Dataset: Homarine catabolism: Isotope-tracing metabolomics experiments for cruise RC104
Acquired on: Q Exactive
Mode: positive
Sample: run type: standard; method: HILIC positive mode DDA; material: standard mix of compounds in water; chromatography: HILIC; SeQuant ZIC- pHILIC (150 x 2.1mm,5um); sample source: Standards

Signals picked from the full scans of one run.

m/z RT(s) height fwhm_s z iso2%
432.1176 83 3.4e5 13 1 13
460.1488 83 1.2e5 13 1 14
437.0730 83 6.8e4 18 1 -
380.2275 86 4.3e4 16 1 -
352.2326 88 6.4e5 16 1 2
396.2588 88 5.1e4 19 1 -
380.2639 89 4.2e4 16 1 -
336.1649 91 1.5e5 16 1 -
366.2118 91 5.0e4 19 1 -
159.1015 92 5.9e5 16 1 -
308.2064 92 5.3e5 13 1 -
364.1961 92 1.8e5 15 1 -
285.1305 92 4.3e4 12 - -
292.1751 93 8.0e4 24 1 -
248.1126 93 7.8e4 23 - -
234.0970 93 4.9e4 21 - -
177.0545 93 4.6e4 27 - -
268.2115 95 7.0e4 21 1 -
223.0963 95 5.2e4 30 - -
91.0547 95 4.6e4 30 - -
250.1646 95 4.4e4 27 - -
222.1698 95 4.1e4 22 - -
207.1590 96 7.5e5 20 1 -
133.0859 96 3.8e5 18 1 -
217.1069 96 3.1e5 18 1 8
260.1490 96 1.6e5 16 1 -
221.1844 96 1.1e5 27 1 -
128.0706 96 7.5e4 25 - -
251.1850 96 5.6e4 22 1 -
85.0653 96 5.1e4 21 - -
84.0579 96 4.1e4 17 - -
294.1907 98 1.1e6 11 1 1
145.0858 98 7.2e5 18 1 -
234.1333 98 6.6e5 24 1 -
224.1854 98 5.2e5 20 1 -
131.0702 98 4.6e5 32 1 -
218.1021 98 2.5e5 22 1 -
266.1595 98 2.4e5 11 1 7
350.1805 98 2.1e5 11 1 -
271.1148 98 1.4e5 11 1 -
204.0865 99 2.1e6 24 1 1
115.0755 99 1.1e6 21 1 -
87.0445 99 8.8e5 22 1 -
278.1595 99 8.5e5 10 1 -
85.0289 99 5.2e5 31 1 -
250.1282 99 4.9e5 11 1 -
232.1177 99 3.7e5 22 1 -
262.1646 99 2.3e5 23 1 -
233.1017 99 2.0e5 11 1 -
255.0836 99 1.5e5 22 1 -
322.1493 99 1.3e5 17 1 -
248.1490 99 9.7e4 25 - -
305.0484 99 6.4e4 14 - -
151.0963 99 5.8e4 24 - -
102.0553 99 4.9e4 22 - -
101.0237 99 4.9e4 11 - -
201.0756 99 4.7e4 25 - -
264.1802 101 1.0e5 21 1 -
129.0546 101 7.1e4 14 - -
327.0303 101 5.6e4 22 1 -
147.0650 101 5.6e4 11 - -
219.1225 101 5.3e4 11 - -
280.1751 106 5.5e5 12 1 -
260.1642 106 5.3e5 34 1 -
220.1177 106 4.6e5 24 1 -
117.0548 106 2.6e5 21 1 -
119.0704 106 1.6e5 21 1 -
203.0913 106 1.6e5 22 - -
246.1333 106 1.6e5 17 1 -
252.1439 106 1.5e5 12 1 -
225.1959 106 1.1e5 31 - -
257.0992 106 9.8e4 14 1 -
188.0916 106 4.6e4 24 - -
320.1700 108 2.9e5 28 1 -
217.0775 108 1.2e5 27 1 -
156.1382 108 1.2e5 25 1 -
101.0600 109 1.1e6 25 1 -
292.1387 109 3.4e5 28 1 -
137.1634 110 1.7e6 24 1 -
133.1383 110 5.0e5 24 1 -
264.1439 110 3.5e5 11 1 -
236.1126 110 3.2e5 11 1 -
241.0680 110 1.3e5 13 1 -
134.1446 110 1.0e5 24 - -
219.0862 110 9.1e4 13 1 -
132.1321 110 4.5e4 24 - -
297.0941 110 4.5e4 25 1 -
223.1244 112 4.2e5 27 1 -
130.0863 112 2.9e5 32 1 -
84.0449 112 1.4e5 20 1 -
138.1667 112 1.3e5 23 - -
115.0392 112 9.5e4 10 - -
116.0708 114 1.7e5 35 - -
223.0455 114 5.7e4 17 - -
322.1856 117 1.1e5 13 1 -
306.1179 119 3.9e5 16 1 -
334.1492 119 3.6e5 16 1 -
223.2000 123 2.5e5 16 1 -
113.0599 127 8.9e4 12 - -
102.0917 127 7.4e4 20 - -
